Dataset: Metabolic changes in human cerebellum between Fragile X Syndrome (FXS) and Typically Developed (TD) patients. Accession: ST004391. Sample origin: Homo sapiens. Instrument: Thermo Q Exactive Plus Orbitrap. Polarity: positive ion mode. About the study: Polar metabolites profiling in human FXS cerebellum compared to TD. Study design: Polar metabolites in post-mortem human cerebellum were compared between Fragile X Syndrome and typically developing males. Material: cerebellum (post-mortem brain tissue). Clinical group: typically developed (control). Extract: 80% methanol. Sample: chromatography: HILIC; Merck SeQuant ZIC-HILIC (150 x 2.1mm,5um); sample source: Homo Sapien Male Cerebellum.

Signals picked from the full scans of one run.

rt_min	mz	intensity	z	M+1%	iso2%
12.58	315.188	3.0e4	-	-	-
12.58	159.043	3.0e4	-	-	-
12.58	353.207	2.7e4	-	-	-
12.58	198.112	2.4e4	-	-	-
12.60	136.022	2.7e5	-	-	-
12.60	244.059	2.5e5	-	-	-
12.60	186.185	3.9e4	-	-	-
12.60	231.069	3.8e4	-	-	-
12.60	209.069	3.3e4	-	-	-
12.60	115.954	3.0e4	-	-	-
12.60	96.064	2.4e4	-	-	-
12.60	308.997	2.4e4	-	-	-
12.63	252.049	1.2e5	-	-	-
12.63	243.025	6.5e4	-	-	-
12.63	334.172	2.8e4	-	-	-
12.63	173.165	2.2e4	-	-	-
12.65	139.050	3.6e4	-	-	-
12.65	311.035	3.0e4	-	-	-
12.65	73.077	2.7e4	-	-	-
12.67	134.081	6.7e4	-	-	-
12.67	256.263	2.5e4	-	-	-
12.67	147.076	2.4e4	-	-	-
12.70	174.112	3.2e4	-	-	-
12.70	114.055	2.6e4	-	-	-
12.70	180.138	2.1e4	-	-	-
12.72	200.201	3.0e4	-	-	-
12.72	285.181	2.4e4	-	-	-
12.77	150.991	2.9e4	-	-	-
12.80	659.823	4.7e4	-	-	-
12.80	779.699	4.7e4	-	-	-
12.80	302.164	4.5e4	-	-	-
12.80	112.018	3.8e4	-	-	-
12.82	74.098	1.6e5	-	-	-
12.82	360.032	1.6e5	-	-	-
12.82	304.066	1.2e5	-	-	-
12.82	714.891	7.5e4	-	-	-
12.82	779.790	4.1e4	-	-	-
12.82	182.009	3.4e4	-	-	-
12.82	125.107	3.4e4	-	-	-
12.82	195.088	2.9e4	-	-	-
12.82	857.569	2.7e4	-	-	-
12.82	307.948	2.5e4	-	-	-
12.84	366.040	1.0e5	-	-	-
12.84	779.517	9.3e4	-	-	-
12.84	419.023	5.3e4	-	-	-
12.84	276.071	3.9e4	-	-	-
12.84	286.055	3.4e4	-	-	-
12.84	160.116	2.5e4	-	-	-
12.87	714.641	1.2e5	-	-	-
12.87	382.014	6.4e4	-	-	-
12.87	659.746	3.9e4	-	-	-
12.87	270.148	2.2e4	-	-	-
12.89	187.096	2.9e4	-	-	-
12.89	156.158	2.9e4	-	-	-
12.89	316.284	2.6e4	-	-	-
12.89	144.066	2.0e4	-	-	-
12.92	714.725	1.2e5	-	-	-
12.92	175.108	7.6e4	-	-	-
12.92	714.558	7.2e4	-	-	-
12.92	714.474	5.8e4	-	-	-
12.92	97.040	3.4e4	-	-	-
12.92	219.028	3.2e4	-	-	-
12.92	651.206	2.0e4	-	-	-
12.94	768.968	7.3e4	-	-	-
12.94	779.425	5.7e4	-	-	-
12.94	124.112	2.7e4	-	-	-
12.97	705.222	1.5e5	-	-	-
12.97	779.608	9.1e4	-	-	-
12.97	157.108	4.2e4	-	-	-
12.97	255.016	3.3e4	-	-	-
12.97	317.060	2.8e4	-	-	-
12.99	386.206	3.0e5	1	17	-
12.99	158.092	1.7e5	-	-	-
12.99	705.305	1.4e5	-	-	-
12.99	219.083	1.3e5	-	-	-
12.99	231.039	5.9e4	-	-	-
12.99	129.114	5.6e4	-	-	-
12.99	371.212	4.9e4	-	-	-
12.99	349.230	4.4e4	-	-	-
12.99	405.150	3.9e4	-	-	-
12.99	650.974	3.8e4	-	-	-
12.99	157.097	3.6e4	-	-	-
12.99	255.195	3.4e4	-	-	-
12.99	353.207	2.9e4	-	-	-
12.99	171.157	2.9e4	-	-	-
12.99	238.115	2.8e4	-	-	-
12.99	192.138	2.8e4	-	-	-
12.99	125.082	2.6e4	-	-	-
12.99	223.169	2.5e4	-	-	-
13.01	705.138	1.6e5	-	-	-
13.01	130.098	1.5e5	-	-	-
13.01	769.332	1.3e5	-	-	-
13.01	769.241	9.0e4	-	-	-
13.01	272.065	8.3e4	-	-	-
13.01	179.090	4.6e4	-	-	-
13.01	845.864	4.0e4	-	-	-
13.01	239.128	3.3e4	-	-	-
13.01	200.201	2.9e4	-	-	-
13.01	183.149	2.6e4	-	-	-
13.01	126.078	2.4e4	-	-	-
13.01	329.015	2.3e4	-	-	-
13.04	705.054	1.8e5	3	68	-
13.04	213.075	1.4e5	-	-	-
13.04	253.020	8.9e4	-	-	-
13.04	235.057	7.5e4	-	-	-
13.04	846.063	6.1e4	-	-	-
13.04	150.991	2.6e4	-	-	-
13.04	98.060	2.5e4	-	-	-
13.06	134.081	6.4e4	-	-	-
13.06	295.078	2.7e4	-	-	-
13.06	97.065	2.5e4	-	-	-
13.06	239.106	2.3e4	-	-	-
13.06	233.034	2.1e4	-	-	-
13.09	114.092	3.0e5	-	-	-
13.09	769.150	1.6e5	-	-	-
13.09	705.472	1.0e5	-	-	-
13.09	650.898	5.5e4	-	-	-
13.09	760.218	5.3e4	-	-	-
13.09	274.060	3.1e4	-	-	-
13.11	769.423	1.1e5	-	-	-
13.11	845.963	6.5e4	-	-	-
13.11	136.087	3.8e4	-	-	-
13.11	489.361	3.5e4	-	-	-
13.11	228.123	2.5e4	-	-	-
13.11	304.175	2.4e4	-	-	-
13.13	123.040	2.8e5	-	-	-
13.13	714.809	7.3e4	-	-	-
13.13	325.220	2.9e4	-	-	-
13.16	260.172	1.5e5	-	-	-
13.16	122.077	1.0e5	-	-	-
13.16	769.059	9.5e4	-	-	-
13.16	130.590	5.0e4	-	-	-
13.16	651.205	3.6e4	-	-	-
13.16	238.936	2.3e4	-	-	-
13.18	685.202	3.4e4	-	-	-
13.18	136.112	3.0e4	-	-	-
13.18	199.169	2.7e4	-	-	-
13.18	208.133	2.6e4	-	-	-
13.18	119.090	2.5e4	-	-	-
13.18	164.092	2.4e4	-	-	-
13.21	704.969	9.2e4	-	-	-
13.21	147.076	2.9e4	-	-	-
13.23	127.098	4.2e4	-	-	-
13.23	203.007	2.5e4	-	-	-
13.23	196.126	2.5e4	-	-	-
13.23	123.081	2.4e4	-	-	-
13.26	173.165	3.1e4	-	-	-
13.26	271.227	2.5e4	-	-	-
13.26	300.906	2.2e4	-	-	-
13.28	134.081	6.2e4	-	-	-
13.28	237.955	3.8e4	-	-	-
13.28	158.992	2.4e4	-	-	-
13.30	180.138	3.1e4	-	-	-
13.30	140.996	2.7e4	-	-	-
13.30	184.133	2.4e4	-	-	-
13.30	198.185	2.0e4	-	-	-
13.30	157.170	1.8e4	-	-	-
13.33	154.123	3.5e4	-	-	-
13.33	285.200	2.3e4	-	-	-
13.33	159.157	2.2e4	-	-	-
13.35	200.201	3.0e4	-	-	-
13.35	87.045	2.6e4	-	-	-
13.35	244.227	2.4e4	-	-	-
13.35	141.051	2.3e4	-	-	-
13.35	119.040	2.3e4	-	-	-
13.38	238.952	4.1e4	-	-	-
13.38	147.055	3.0e4	-	-	-
13.38	122.086	2.4e4	-	-	-
13.40	89.073	3.0e4	-	-	-
13.40	222.149	2.8e4	-	-	-
13.40	256.263	2.3e4	-	-	-
13.40	121.101	2.1e4	-	-	-
13.40	239.106	2.1e4	-	-	-
13.40	182.190	1.8e4	-	-	-
13.42	278.898	3.2e4	-	-	-
13.42	241.216	2.9e4	-	-	-
13.42	90.055	2.4e4	-	-	-
13.42	130.050	2.2e4	-	-	-
13.45	189.135	8.0e4	-	-	-
13.45	250.927	5.4e4	-	-	-
13.45	97.065	2.7e4	-	-	-
13.45	144.065	1.9e4	-	-	-
13.45	251.070	1.9e4	-	-	-
13.47	134.081	6.6e4	-	-	-
13.47	760.218	4.8e4	-	-	-
13.47	180.904	2.9e4	-	-	-
13.47	236.868	2.1e4	-	-	-
13.50	132.089	2.9e4	-	-	-
13.50	174.149	2.8e4	-	-	-
13.50	300.906	2.6e4	-	-	-
13.50	197.117	2.2e4	-	-	-
13.50	611.184	2.1e4	-	-	-
13.52	228.123	2.3e4	-	-	-
13.52	84.045	2.2e4	-	-	-
13.55	132.981	3.5e4	-	-	-
13.55	153.102	3.2e4	-	-	-
13.55	127.075	2.8e4	-	-	-
13.55	171.142	2.8e4	-	-	-
13.55	239.128	2.5e4	-	-	-
13.55	203.007	2.5e4	-	-	-
